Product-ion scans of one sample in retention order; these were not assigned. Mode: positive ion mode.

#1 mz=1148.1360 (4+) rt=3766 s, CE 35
495.4674:5 569.2200:9 684.4665:9 686.6106:17 717.9974:6 770.2006:14 820.5059:6 826.8335:37 855.1323:13 867.4742:21 870.9846:10 876.4222:44 905.0967:9 925.9199:43 938.4071:19 961.5562:35 1013.8633:6 1026.3539:7 1043.8660:7 1045.5364:12 1071.3154:5 1138.5537:7 1249.9268:6 1295.6647:7 1301.1843:15 1334.2528:100 1335.2924:8 1348.5780:14 1357.8480:6 1369.7896:62 1419.4603:34 1468.9691:35 1525.5638:12 1582.1766:6 1609.0638:16 1673.1700:9

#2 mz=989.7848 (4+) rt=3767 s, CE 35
745.2142:9 775.1263:27 802.9272:9 803.7285:14 804.6866:7 859.5411:9 860.1973:21 861.0660:13 905.4875:62 906.2974:24 909.0342:23 910.0521:63 1067.1895:10 1067.9927:50 1068.8293:100 1069.6797:28 1070.7380:10 1116.8461:8 1117.8949:77 1118.7838:55 1119.6112:9 1174.5510:29 1175.8713:14 1202.4824:35 1203.1823:44 1203.7931:48 1204.4695:11 1222.3751:8 1238.3345:10 1239.4327:14 1240.4335:25 1241.5100:13 1252.7535:10 1357.1418:11 1358.0045:50 1358.9156:14

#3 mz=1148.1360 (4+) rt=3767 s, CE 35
686.8198:4 687.6707:11 762.4072:4 770.6127:10 818.3420:5 820.5831:11 827.2482:24 828.0730:7 857.8411:4 867.5886:4 870.0884:4 876.8022:33 877.5142:12 905.5259:7 906.2319:5 912.6257:5 926.2434:31 927.0411:8 927.6516:7 961.7632:87 962.6809:45 963.5419:4 1335.6389:100 1336.5006:96 1371.2056:34 1372.0673:31 1420.4308:22 1421.4825:49 1422.4679:5 1440.4407:4 1470.0386:15 1470.7955:21 1526.3651:11 1527.1896:11 1610.1335:5 1611.0529:7

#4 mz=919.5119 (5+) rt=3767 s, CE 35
622.7872:19 623.6304:24 686.6831:36 687.4436:53 713.9016:18 743.5265:23 761.4075:25 770.6111:27 817.6736:23 818.4134:33 820.3510:16 826.8502:28 827.5846:43 857.8678:24 867.5930:45 868.5964:18 876.3300:32 877.0979:45 890.4022:50 891.0026:31 938.4744:50 939.2584:50 946.8625:31 952.6455:21 961.6558:100 980.4964:69 995.4478:55 1018.0040:41 1044.7809:40 1055.9229:25 1073.2852:17 1138.3433:52 1158.6360:18 1335.0701:45 1335.7201:65 1420.7256:22

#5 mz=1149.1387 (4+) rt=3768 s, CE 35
687.3679:6 714.0898:7 761.5978:6 770.5452:19 812.8336:4 820.0710:10 826.8153:33 827.5629:11 869.3422:5 876.5444:67 877.5048:11 905.0846:12 912.0205:8 926.1268:60 927.1052:10 938.9252:9 961.3756:58 962.0876:66 995.2081:5 1334.6022:77 1335.2728:100 1335.9718:66 1358.2554:6 1370.1353:33 1371.0070:69 1419.5972:37 1420.2687:42 1420.8909:22 1469.2205:18 1470.0326:33 1525.6962:5 1526.4154:25 1582.5807:6 1609.4645:6 1610.1405:6 1673.7089:5

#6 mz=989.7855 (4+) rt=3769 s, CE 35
620.6537:6 745.2275:8 774.3627:8 775.4027:22 803.2961:12 804.1788:12 859.5166:19 860.4755:30 861.5181:9 905.3304:47 905.9987:34 906.9910:9 909.4380:61 910.5376:28 975.6897:7 1067.9540:42 1068.8330:100 1069.8665:17 1070.7832:7 1116.8810:13 1117.5494:51 1118.4276:56 1119.0881:17 1173.9531:14 1174.8279:30 1175.7561:14 1202.7419:73 1203.7532:55 1204.8060:7 1238.4125:10 1239.5226:9 1240.4971:13 1241.5308:6 1357.0294:19 1357.8270:24 1358.6388:25

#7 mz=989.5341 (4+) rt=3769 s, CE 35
774.0823:8 775.3136:14 802.7131:12 803.7115:13 804.5366:8 860.0098:26 860.8442:11 904.9817:33 905.6282:52 906.2375:16 908.9746:31 909.8325:44 910.5487:10 938.3015:11 1067.4254:31 1068.3489:100 1069.2015:44 1070.3496:8 1117.0139:37 1117.8240:69 1118.8157:20 1173.6018:17 1174.4598:31 1175.1145:9 1202.3950:63 1203.1670:37 1203.8459:19 1220.3687:7 1221.3262:7 1238.3250:14 1239.3202:9 1240.3949:20 1241.3295:9 1356.4336:9 1357.4219:39 1358.3926:22

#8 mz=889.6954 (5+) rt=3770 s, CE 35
519.2872:4 591.8444:8 634.4191:2 639.6339:3 648.3940:26 691.3524:2 695.9675:3 704.7963:39 705.4661:15 736.9037:8 737.9611:4 787.9206:5 793.4539:6 823.4745:4 859.4492:3 871.4887:3 906.9611:3 909.7515:3 947.4951:2 953.5818:5 988.7910:9 1007.1032:2 1012.2338:5 1012.8362:100 1045.4739:7 1050.2677:3 1050.9924:5 1061.1533:2 1087.9626:8 1149.5728:2 1164.7405:2 1223.5173:3 1295.7509:3 1364.0170:4 1447.0150:2 1518.8468:3

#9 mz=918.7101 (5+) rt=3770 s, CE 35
622.2134:27 648.5251:25 658.1192:54 680.7134:26 686.5140:74 704.8382:27 743.0455:40 756.3760:31 761.3870:37 770.4016:67 777.5073:22 818.0701:62 827.0060:73 856.7072:65 866.9245:31 876.4536:65 889.9123:38 938.1631:100 946.4082:37 952.6513:31 959.6567:24 961.5029:59 962.1087:31 963.1672:22 979.8062:63 1017.3829:56 1026.2200:48 1043.9962:34 1045.0577:43 1073.6356:39 1137.0416:56 1158.5948:22 1194.0442:22 1334.3724:89 1370.0408:58 1419.2286:24

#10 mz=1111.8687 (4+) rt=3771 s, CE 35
548.5109:3 562.3580:7 583.9670:5 592.4965:6 643.4043:3 648.2737:29 649.0092:9 675.4360:6 687.4709:3 696.3398:4 704.9642:54 705.8547:4 802.9542:4 821.2927:38 843.9794:3 853.6793:4 860.0155:8 860.7030:3 943.3944:5 950.3545:54 983.2642:27 1007.6006:4 1013.0507:23 1013.7791:6 1037.5745:4 1094.0088:3 1363.7798:9 1365.2441:12 1408.7191:16 1413.1729:3 1477.2711:3 1518.1016:7 1518.8235:100 1519.6388:44 1520.5377:7 1575.2374:5

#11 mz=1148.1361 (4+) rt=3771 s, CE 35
687.5382:7 714.0850:5 761.8898:7 770.5328:23 820.4929:6 826.8015:15 827.4900:19 867.8677:9 876.6565:51 877.5857:9 905.1306:15 912.0383:11 926.1704:52 927.1200:6 939.0878:6 952.8394:7 961.7001:100 962.6270:17 1334.4894:52 1335.2013:83 1335.8768:66 1357.8551:5 1369.5131:6 1370.2225:17 1370.9772:52 1371.9015:8 1419.5656:28 1420.4392:50 1421.3503:7 1469.5582:27 1470.4047:21 1526.0773:14 1526.8202:13 1582.9315:8 1609.5616:7 1610.4956:8

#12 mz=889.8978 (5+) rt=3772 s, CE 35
519.2720:4 573.8350:5 591.8823:13 648.2795:41 649.0110:4 666.9334:5 691.1280:8 695.9774:6 704.8709:100 705.7228:10 736.9464:6 785.5295:5 788.2364:7 793.9094:6 794.7262:4 823.4445:10 871.2651:12 907.7604:5 988.6318:15 989.5452:5 1012.5645:94 1013.1983:69 1015.5271:6 1017.9510:6 1045.0739:5 1045.9866:5 1050.3204:16 1051.0151:10 1060.3933:7 1087.9612:5 1088.6549:10 1125.5397:4 1363.9187:7 1365.0428:6 1518.5844:6 1519.4540:4

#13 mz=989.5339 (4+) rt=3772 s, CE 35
743.3071:7 745.4309:6 774.5465:13 775.5052:15 803.3414:7 859.5736:22 860.4117:17 900.9308:6 905.1510:57 906.0677:40 908.6941:10 909.6993:53 910.3802:16 938.3621:10 1067.2261:16 1068.2334:100 1069.1909:38 1070.4507:10 1117.3455:43 1118.3242:41 1119.1641:18 1120.1063:6 1173.4357:6 1174.4348:17 1175.3231:10 1202.3604:36 1203.0027:48 1203.7328:39 1222.4756:6 1238.4224:20 1239.4055:11 1240.5148:22 1252.7184:9 1356.4677:6 1357.4111:30 1358.3405:16

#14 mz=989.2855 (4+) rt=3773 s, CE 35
724.8652:6 725.9550:8 745.1935:5 774.5007:23 775.4456:5 802.7949:5 803.7734:6 859.5339:32 860.4893:19 905.2057:59 905.8794:13 908.8196:22 909.5853:47 921.9891:6 1025.9851:5 1067.4678:40 1068.2502:100 1069.2236:32 1070.3615:10 1116.9307:27 1117.7593:69 1118.6527:12 1119.4316:8 1173.1442:12 1174.1792:16 1174.9305:12 1202.0499:30 1202.9454:74 1203.7739:14 1220.2571:7 1238.5315:16 1239.4998:16 1240.6656:17 1251.8564:6 1356.8606:25 1357.6575:16

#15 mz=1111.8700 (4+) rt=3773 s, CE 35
518.4832:2 582.5918:2 583.3818:4 592.0721:7 639.6573:10 648.5011:23 695.9736:8 696.9508:2 705.0116:51 706.0018:4 737.0920:2 794.5131:2 810.0294:2 821.4659:5 859.4100:7 860.3119:4 950.4570:7 983.4585:2 1012.4493:5 1013.0902:25 1014.0181:2 1014.6539:2 1051.0198:3 1069.5455:2 1223.3528:2 1295.6388:3 1364.2382:19 1365.1222:5 1408.6827:8 1409.6512:2 1486.3385:2 1518.7122:100 1519.4093:64 1550.4716:3 1575.1302:3 1575.8514:4

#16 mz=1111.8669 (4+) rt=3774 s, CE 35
355.3866:6 424.8395:8 535.5039:6 591.7736:6 615.1112:5 639.4559:5 643.3873:6 701.6622:8 704.7755:37 705.4069:7 787.2283:6 803.6717:11 810.5116:7 821.3716:59 859.5646:9 863.3588:7 875.8993:12 909.9392:8 929.3867:6 950.1664:86 983.1582:22 983.7910:13 992.8163:8 1013.0536:25 1035.6915:6 1037.1179:13 1068.5039:5 1296.5277:11 1408.5314:20 1409.4806:9 1518.3385:26 1519.1552:100 1519.9108:19 1575.4860:9 1576.2635:15 1719.1930:8

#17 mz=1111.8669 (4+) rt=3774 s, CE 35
526.3765:1 583.0637:2 591.9621:6 631.2202:1 639.5348:3 648.5073:15 649.3903:2 684.2848:1 690.8417:1 695.8557:5 696.6195:2 704.9796:33 705.8978:2 821.3682:3 859.3762:3 860.1340:1 950.3790:3 1012.5974:3 1013.2209:8 1014.0936:3 1049.9917:1 1051.2239:3 1069.6895:1 1182.3147:1 1364.5134:9 1365.2965:5 1408.7174:7 1409.7582:2 1410.7592:1 1518.4431:12 1519.3862:100 1520.5225:15 1550.4878:1 1574.9553:2 1575.7935:2 1576.4950:3

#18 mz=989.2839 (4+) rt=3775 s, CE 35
726.0303:14 774.5736:32 775.4413:18 802.7715:15 803.8970:21 859.7142:33 905.1855:100 906.1016:18 909.0160:50 909.8242:26 910.4927:10 918.0714:9 938.3962:17 994.9193:12 1067.3357:45 1068.1115:90 1068.7952:56 1069.7450:9 1116.9049:45 1117.6346:63 1118.2798:49 1173.4253:17 1174.3982:39 1201.9061:25 1202.5349:74 1203.1884:28 1203.8081:17 1220.0898:10 1221.4364:10 1222.5187:10 1238.4712:18 1239.5674:14 1240.5542:22 1356.5966:18 1357.5145:38 1358.3936:23

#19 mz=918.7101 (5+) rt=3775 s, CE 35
658.1726:28 680.2049:17 686.3262:45 687.1113:40 690.3726:24 704.8795:43 743.2990:19 751.3464:17 755.9182:35 761.3719:54 770.3856:47 817.8788:30 826.9332:21 842.4648:17 851.6758:18 856.5552:23 867.3918:48 876.6491:68 889.9709:42 890.9438:20 926.1049:17 938.0565:53 938.7313:36 952.2576:41 961.4138:100 979.9058:49 994.7253:43 996.8353:17 1017.2568:67 1073.2893:22 1137.0730:27 1193.6750:53 1243.6117:16 1334.2142:21 1335.1334:82 1522.1022:17

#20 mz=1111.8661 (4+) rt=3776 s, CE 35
386.5327:3 475.5211:3 482.5731:5 583.2780:3 640.0100:3 641.7509:4 648.2874:12 696.0281:6 704.9761:35 754.2634:6 755.4375:3 810.4340:2 821.3596:24 859.9377:7 933.4200:6 950.3171:24 982.9565:8 1012.6895:3 1013.5852:7 1036.1218:3 1058.6240:3 1076.2789:4 1094.9229:5 1102.9253:3 1234.7740:6 1296.6309:3 1364.2555:13 1365.0774:5 1377.8921:3 1408.7406:7 1413.8027:4 1470.5275:9 1511.5079:4 1519.0283:100 1519.9769:13 1575.6847:2

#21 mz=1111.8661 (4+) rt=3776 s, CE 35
583.0211:3 591.7095:4 592.5663:2 639.4282:4 648.4482:14 649.4232:1 696.0409:5 705.0147:31 706.0843:3 738.4099:1 821.3231:1 859.6201:4 1013.0999:12 1013.7734:5 1050.9241:5 1182.7163:1 1295.6587:3 1363.9904:6 1364.9470:7 1365.9501:1 1408.7039:6 1409.6489:4 1410.7947:1 1414.2404:2 1486.3333:2 1518.4362:15 1519.3514:100 1520.6298:5 1550.8407:2 1575.4077:4 1576.3224:3

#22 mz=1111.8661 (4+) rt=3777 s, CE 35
519.1208:3 535.3613:2 582.8676:9 591.9910:3 611.7404:4 613.6989:5 639.3700:10 653.3526:5 704.8941:38 706.8901:7 803.0966:3 821.3838:13 845.2791:2 913.4034:5 938.5402:6 950.5651:10 953.6886:3 981.6875:3 983.0544:3 1012.8813:27 1020.0286:10 1060.5232:4 1068.3967:12 1094.6208:3 1182.5427:3 1295.4980:4 1408.2740:4 1484.2985:5 1518.6667:100 1519.4829:4 1575.6410:3

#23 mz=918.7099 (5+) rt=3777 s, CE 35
622.9329:38 623.7995:31 686.5166:25 687.6752:86 690.7239:26 714.0038:22 743.9627:28 761.5059:50 770.3201:55 818.1890:55 826.9645:42 827.6733:28 857.5993:23 867.4131:55 868.1678:39 876.8808:100 890.4807:33 891.1193:47 926.1152:41 938.3899:22 939.3445:97 947.3230:31 952.4568:29 961.7761:98 962.5816:62 980.4521:45 995.6343:52 996.4507:28 1045.5132:30 1137.9309:43 1138.7015:48 1334.9292:42 1335.7965:98 1371.0475:24 1420.8979:28 1470.1414:23

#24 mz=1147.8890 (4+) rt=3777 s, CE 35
615.0500:66 616.9656:100 1087.3682:53 1113.0300:72 1128.7969:97

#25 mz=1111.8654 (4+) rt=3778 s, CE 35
395.3177:24 545.2355:11 593.4574:32 639.4433:14 675.7296:25 680.1122:22 704.9771:31 710.9964:21 818.1050:17 820.3315:15 821.3810:57 840.7313:9 845.5308:10 932.7690:18 947.5424:25 948.4603:14 950.6498:22 1012.9451:62 1014.5603:9 1363.6696:24 1518.3322:100 1575.4294:14

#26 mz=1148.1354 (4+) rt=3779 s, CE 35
714.1367:5 761.6034:4 770.6309:11 818.2343:3 819.7576:3 820.5791:2 827.1509:16 827.9333:4 867.7482:5 869.6639:4 876.6042:32 877.5066:6 905.0817:7 912.4760:5 926.1794:38 927.1506:7 939.2966:3 952.8998:3 961.4028:28 962.1266:40 963.0490:5 1334.5176:13 1335.5388:100 1336.4749:20 1370.5553:18 1371.4485:32 1419.6276:8 1420.6135:33 1421.3868:9 1469.7064:12 1470.6285:16 1526.6228:10 1527.2943:5 1583.3365:3 1609.5266:4 1610.4608:4

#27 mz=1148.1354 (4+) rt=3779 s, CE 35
485.5761:16 531.5162:28 647.3361:32 804.0095:22 961.5046:18 962.7728:30 969.6384:42 1087.8289:52 1334.5685:100 1369.9618:52 1609.3268:50

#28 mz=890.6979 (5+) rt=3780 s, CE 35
535.3862:2 591.6353:3 640.0701:2 648.5726:22 673.8354:4 695.7863:3 696.4229:4 704.5462:2 705.1518:65 737.4508:5 738.1765:5 760.3251:3 793.6728:2 794.4896:3 795.1073:2 823.7108:3 859.4109:2 908.2552:2 947.5158:2 989.3213:5 990.1802:4 991.2744:3 1007.8171:4 1012.7293:12 1013.5996:100 1015.4208:4 1035.7142:2 1045.8010:3 1046.7615:3 1050.7300:6 1051.4592:11 1088.6072:4 1364.6866:2 1365.5029:3 1408.6779:3 1519.9183:2

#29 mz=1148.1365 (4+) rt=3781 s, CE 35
687.5474:5 713.9840:5 761.9558:4 770.3491:7 770.9667:9 820.0548:6 826.7998:13 827.4265:15 828.0792:5 867.6996:5 876.3972:20 877.0988:29 905.1866:9 911.9296:6 912.6747:5 926.2246:41 927.2399:15 961.1971:6 962.0166:88 1334.4323:11 1335.1744:48 1335.9574:100 1336.9064:10 1370.5831:27 1371.2137:26 1371.9363:21 1420.4198:54 1421.4036:28 1469.7340:13 1470.5532:24 1471.3142:5 1526.5781:16 1527.4945:11 1609.4764:5 1610.5721:5 1674.3556:6

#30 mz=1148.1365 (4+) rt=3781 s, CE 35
646.9999:36 856.6422:64 868.5300:64 938.0902:85 944.0447:34 961.4324:65 984.9562:33 1027.6913:29 1039.3069:50 1082.8483:96 1129.4376:45 1334.3053:100 1419.2144:40 1439.6176:43

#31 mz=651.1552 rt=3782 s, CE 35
271.1346:100 403.2546:3 433.0914:4 475.1301:3 501.2191:2 519.1821:62 565.0457:5 607.2464:1 633.1351:2

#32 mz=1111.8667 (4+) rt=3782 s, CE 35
564.4794:5 591.7451:5 648.5399:20 649.4078:6 683.3554:4 696.1754:5 697.1420:6 705.1041:43 705.7929:20 739.7795:4 810.3037:6 822.2576:10 859.9902:3 860.6443:4 908.4375:5 951.5063:8 991.2916:4 1014.1509:23 1015.0569:7 1052.3041:4 1070.4417:3 1295.6654:8 1365.6512:18 1366.6771:12 1369.2180:4 1409.6693:5 1410.6820:7 1415.3358:7 1519.5168:14 1520.1952:51 1520.8014:100 1521.4950:36 1551.4663:3 1576.1156:4 1577.2345:5 1577.8636:4

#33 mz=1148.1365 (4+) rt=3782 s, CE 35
747.9683:10 770.7797:20 771.5144:29 806.6213:8 812.6990:14 818.9272:11 827.5687:44 876.4718:18 877.5073:36 890.9382:8 917.3235:12 926.7727:9 928.3811:8 953.6648:19 962.3086:60 963.0253:24 963.8208:11 1043.9391:8 1046.1943:17 1063.8362:9 1252.1638:17 1335.6429:63 1336.5712:100 1337.3009:14 1337.9576:29 1370.9700:12 1371.6721:34 1421.4346:36 1422.2352:13 1422.9904:9 1454.1547:9 1470.8138:20 1471.8644:22 1526.7296:12 1527.8542:16 1640.0416:15

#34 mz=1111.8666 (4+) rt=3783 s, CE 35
535.4359:2 591.6022:6 592.3673:3 639.4850:9 648.3172:18 648.9957:16 687.0048:3 691.0117:4 696.1379:9 697.0916:3 705.0794:77 706.0382:7 737.7786:4 859.3936:6 860.0172:8 1012.9060:4 1013.7063:45 1051.2041:10 1069.3494:3 1188.9423:2 1295.6935:3 1364.0726:4 1364.7700:14 1365.5205:12 1408.6571:10 1409.7234:10 1410.7523:6 1414.8778:3 1487.0363:5 1519.1272:88 1519.7639:100 1520.5260:94 1551.4823:3 1576.2203:13 1576.9955:4 1632.7504:3

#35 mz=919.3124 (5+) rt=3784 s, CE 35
641.3710:29 648.2921:26 686.5905:71 687.4781:40 704.8959:27 761.2211:44 770.5473:28 796.9534:26 818.3581:25 827.0624:62 857.4012:31 867.4305:100 868.2570:26 876.6512:92 889.8489:31 890.5952:38 925.9857:36 938.2589:48 939.0027:75 940.9595:35 952.4644:53 961.4595:92 979.8892:40 995.4691:53 1017.4814:30 1018.1619:32 1045.2345:48 1055.6384:32 1073.3879:41 1093.0438:25 1102.4030:35 1138.4995:52 1158.7240:45 1334.6989:61 1335.6940:35 1370.2743:48

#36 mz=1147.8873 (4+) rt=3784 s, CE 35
617.1838:11 983.5005:23 1090.3105:100 1129.4260:70 1130.6484:22

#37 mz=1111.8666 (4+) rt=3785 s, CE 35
548.2796:2 592.4678:4 639.4171:3 640.2873:6 648.4407:10 649.3995:8 650.0905:2 682.6179:3 687.9963:2 690.2678:3 696.3605:8 704.9548:8 705.5912:25 706.4921:6 846.3108:3 859.4604:3 860.7301:7 951.3334:5 999.4077:3 1013.8837:18 1014.5822:11 1051.9043:6 1295.6418:3 1365.4200:6 1366.1121:6 1366.7235:7 1408.6876:5 1409.8668:5 1411.6478:5 1414.7814:2 1487.3856:2 1519.6761:30 1520.6523:100 1521.4749:33 1552.2347:2 1576.4684:3

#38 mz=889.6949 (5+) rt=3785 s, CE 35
582.9521:2 591.7635:8 592.4573:2 639.5668:3 648.5612:20 649.3766:2 673.8102:2 690.9538:2 696.2632:7 705.0797:52 705.9677:5 706.6420:2 737.1545:3 738.1801:8 793.6188:3 794.5285:5 823.8626:2 860.0291:2 908.4326:2 988.9883:4 989.8045:5 991.3130:6 1007.9260:4 1012.7166:12 1013.5713:100 1015.6920:3 1033.9719:2 1046.0031:4 1050.6143:2 1051.2625:14 1060.4207:2 1088.4066:3 1089.0280:3 1364.6996:3 1365.4808:2 1408.8224:2

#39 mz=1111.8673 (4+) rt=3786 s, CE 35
535.2959:1 583.1495:2 591.7900:3 592.5253:3 625.6967:1 639.6306:3 648.3627:10 649.0744:7 673.9279:1 696.1584:4 705.0346:28 706.0557:8 810.2997:2 859.7289:5 860.7582:1 1013.3264:12 1013.9600:8 1050.9243:1 1051.5901:3 1069.3308:2 1295.7048:2 1296.6512:1 1364.5997:5 1365.2891:6 1365.9586:6 1408.6683:5 1409.7036:4 1410.7588:2 1414.4095:2 1487.5594:2 1518.5267:4 1519.2284:31 1520.1832:100 1551.1058:1 1575.8777:2 1576.6439:5

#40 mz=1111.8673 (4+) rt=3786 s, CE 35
571.2001:35 704.6597:28 787.4667:25 863.7264:33 902.3832:61 909.5573:39 935.2417:19 980.7858:57 1004.7971:68 1067.3701:69 1363.6780:47 1518.4865:100

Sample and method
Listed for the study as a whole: Petroselinum crispum, blank sample
Mass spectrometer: LTQ-FT (Thermo Fisher Scientific)
Run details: treatment: greenhouse grown, 34S labeled; cultivar: Paramount; tissue: shoot; organism: Petroselinum crispum
Study: LC-MS analysis of parsley
